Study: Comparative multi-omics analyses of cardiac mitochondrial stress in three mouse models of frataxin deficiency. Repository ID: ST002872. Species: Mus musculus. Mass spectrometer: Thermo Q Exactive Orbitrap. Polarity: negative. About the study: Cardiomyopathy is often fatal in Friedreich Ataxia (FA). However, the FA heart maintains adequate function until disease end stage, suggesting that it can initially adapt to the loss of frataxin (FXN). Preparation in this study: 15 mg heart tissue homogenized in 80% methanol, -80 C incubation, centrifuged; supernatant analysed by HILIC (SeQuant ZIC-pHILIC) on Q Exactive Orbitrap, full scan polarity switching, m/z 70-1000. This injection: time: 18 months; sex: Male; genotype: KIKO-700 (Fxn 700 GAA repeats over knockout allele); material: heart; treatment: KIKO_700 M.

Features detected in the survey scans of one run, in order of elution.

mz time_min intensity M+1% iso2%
335.050 10.33 3.4e4 - -
272.007 10.33 2.5e4 - -
169.087 10.33 2.3e4 - -
88.012 10.33 2.0e4 - -
323.079 10.36 6.9e4 - -
303.058 10.36 6.1e4 - -
411.983 10.36 5.2e4 - -
138.031 10.36 5.2e4 - -
149.024 10.36 4.1e4 - -
178.014 10.36 3.9e4 - -
505.106 10.36 3.7e4 - -
396.005 10.36 3.1e4 - -
116.934 10.36 2.8e4 - -
156.001 10.36 2.2e4 - -
132.049 10.38 4.4e4 - -
136.891 10.38 4.2e4 - -
169.062 10.38 3.4e4 - -
164.000 10.38 3.4e4 - -
260.044 10.38 3.0e4 - -
394.102 10.38 2.8e4 - -
128.072 10.38 1.8e4 - -
173.118 10.38 1.6e4 - -
129.030 10.40 4.6e4 - -
152.046 10.40 3.9e4 - -
155.071 10.40 2.2e4 - -
281.996 10.42 8.6e4 - -
121.039 10.42 3.3e4 - -
112.023 10.42 3.3e4 - -
161.024 10.42 3.1e4 - -
96.987 10.42 2.3e4 - -
266.019 10.44 8.1e4 - -
346.990 10.44 5.9e4 - -
124.343 10.45 5.6e4 - -
96.020 10.45 4.5e4 - -
937.101 10.47 9.3e4 165 -
939.099 10.47 2.3e4 - -
141.030 10.49 8.4e4 - -
253.014 10.49 7.3e4 - -
249.125 10.49 6.7e4 - -
97.124 10.49 2.2e4 - -
128.007 10.51 1.0e5 - -
999.608 10.51 8.0e4 - -
128.002 10.51 6.3e4 - -
503.043 10.51 5.8e4 - -
376.032 10.51 3.3e4 - -
111.947 10.51 2.7e4 - -
335.095 10.51 2.0e4 - -
124.343 10.53 8.7e4 - -
123.673 10.53 8.5e4 - -
81.953 10.53 7.7e4 - -
140.046 10.53 6.4e4 - -
112.015 10.53 6.3e4 - -
141.019 10.53 4.7e4 - -
404.557 10.53 1.9e4 - -
125.998 10.55 1.1e5 - -
112.040 10.55 1.0e5 - -
128.038 10.55 9.9e4 - -
938.100 10.55 7.9e4 106 -
93.972 10.55 7.5e4 - -
130.042 10.57 6.8e4 - -
125.966 10.57 5.0e4 - -
812.585 10.59 1.2e5 55 -
94.972 10.59 8.5e4 - -
415.103 10.59 7.4e4 - -
216.013 10.59 6.5e4 - -
99.020 10.61 5.7e4 - -
152.046 10.61 4.8e4 - -
257.176 10.61 4.2e4 - -
753.074 10.61 3.4e4 - -
507.089 10.63 9.0e4 - -
98.036 10.63 6.0e4 - -
256.050 10.63 5.7e4 - -
159.030 10.63 4.9e4 - -
115.076 10.63 4.7e4 - -
291.131 10.65 1.1e5 - -
145.072 10.65 5.0e4 - -
89.007 10.65 4.6e4 - -
145.053 10.67 1.2e5 - -
214.048 10.67 1.1e5 - -
145.109 10.67 1.1e5 - -
292.058 10.67 8.6e4 - -
227.065 10.67 8.5e4 - -
173.082 10.67 6.1e4 - -
168.030 10.67 5.4e4 - -
115.015 10.67 4.8e4 - -
176.035 10.67 4.2e4 - -
181.091 10.67 3.8e4 - -
218.006 10.67 3.0e4 - -
112.056 10.69 6.1e4 - -
433.113 10.69 4.7e4 - -
166.014 10.69 4.4e4 - -
116.929 10.69 3.0e4 - -
107.025 10.69 2.9e4 - -
271.080 10.69 2.6e4 - -
171.139 10.69 2.4e4 - -
119.025 10.69 2.2e4 - -
128.031 10.71 4.8e4 - -
896.075 10.71 4.4e4 - -
112.048 10.71 4.4e4 - -
125.047 10.71 3.6e4 - -
